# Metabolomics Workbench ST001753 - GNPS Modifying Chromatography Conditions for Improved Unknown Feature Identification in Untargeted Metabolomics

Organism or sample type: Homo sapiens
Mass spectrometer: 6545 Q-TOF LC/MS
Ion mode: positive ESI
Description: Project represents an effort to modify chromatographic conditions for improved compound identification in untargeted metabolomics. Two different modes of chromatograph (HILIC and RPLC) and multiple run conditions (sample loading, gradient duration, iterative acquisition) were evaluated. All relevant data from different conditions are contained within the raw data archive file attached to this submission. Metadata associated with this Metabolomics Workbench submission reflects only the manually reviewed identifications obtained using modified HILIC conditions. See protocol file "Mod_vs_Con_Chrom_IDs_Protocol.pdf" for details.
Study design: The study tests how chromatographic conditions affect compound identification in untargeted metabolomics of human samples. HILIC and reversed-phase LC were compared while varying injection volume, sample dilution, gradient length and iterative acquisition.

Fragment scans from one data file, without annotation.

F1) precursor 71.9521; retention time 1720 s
[42.035:7];
[42.683:5];
[43.953:9];
[44.050:83];
[55.055:21];
[55.934:7];
[55.958:18];
[56.050:21];
[57.058:100];
[70.067:9];
[71.952:71]

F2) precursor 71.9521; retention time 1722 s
[42.035:51];
[44.050:100];
[53.039:5];
[55.055:38];
[55.957:17];
[56.049:37];
[57.058:59];
[71.952:86]

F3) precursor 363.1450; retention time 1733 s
[46.067:5];
[85.029:5];
[113.025:5];
[141.017:5];
[144.080:13];
[146.061:5];
[147.061:5];
[159.116:100];
[160.117:12];
[174.054:7];
[188.069:11];
[189.074:5];
[260.126:9];
[298.269:5]

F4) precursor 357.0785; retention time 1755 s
[200.036:5];
[202.018:6];
[220.027:14];
[267.042:6];
[267.078:10];
[277.065:8];
[278.046:5];
[295.074:88];
[297.051:5];
[311.034:9];
[321.053:9];
[324.042:8];
[339.063:100];
[340.067:14]

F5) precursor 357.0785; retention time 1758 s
[81.069:6];
[110.071:18];
[170.153:6];
[197.135:6];
[199.011:5];
[220.025:9];
[239.007:5];
[267.078:6];
[277.062:14];
[293.054:8];
[295.073:64];
[321.053:8];
[324.033:6];
[339.063:100]

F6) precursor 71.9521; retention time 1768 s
[42.034:73];
[42.313:4];
[43.043:3];
[44.050:44];
[55.054:38];
[55.935:17];
[55.958:20];
[56.050:40];
[57.058:56];
[71.952:100]

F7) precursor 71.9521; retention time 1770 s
[42.035:54];
[44.050:94];
[55.055:92];
[55.937:3];
[55.957:8];
[56.049:12];
[57.058:65];
[71.953:100]

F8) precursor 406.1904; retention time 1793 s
[44.051:12];
[60.046:13];
[86.096:100];
[87.100:4];
[110.071:27];
[159.090:5];
[165.075:3];
[195.086:4];
[296.148:16];
[306.117:9];
[324.142:22]

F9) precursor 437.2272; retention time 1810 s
[86.096:5];
[110.072:12];
[166.060:36];
[195.087:6];
[223.154:7];
[233.138:5];
[234.121:19];
[250.165:14];
[251.148:100];
[290.158:12];
[306.120:8];
[308.172:8];
[324.136:10];
[437.227:52]

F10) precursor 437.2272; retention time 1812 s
[110.071:15];
[166.061:39];
[188.069:5];
[195.088:5];
[223.155:13];
[234.123:28];
[250.165:12];
[251.149:100];
[290.159:8];
[306.124:5];
[308.171:15];
[324.140:7];
[409.223:5];
[437.228:59]

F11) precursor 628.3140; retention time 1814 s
[175.119:1];
[550.260:1];
[588.244:1];
[598.294:3];
[598.789:4];
[599.289:1];
[613.306:3];
[613.805:2];
[618.308:2];
[618.804:1];
[619.305:6];
[619.804:7];
[620.301:2];
[628.311:100]

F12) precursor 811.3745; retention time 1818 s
[166.061:4];
[251.148:7];
[437.225:4];
[453.184:3];
[543.214:3];
[566.274:3];
[625.293:3];
[653.300:3];
[706.324:5];
[724.338:3];
[783.373:6];
[793.360:25];
[794.364:7];
[811.372:100]
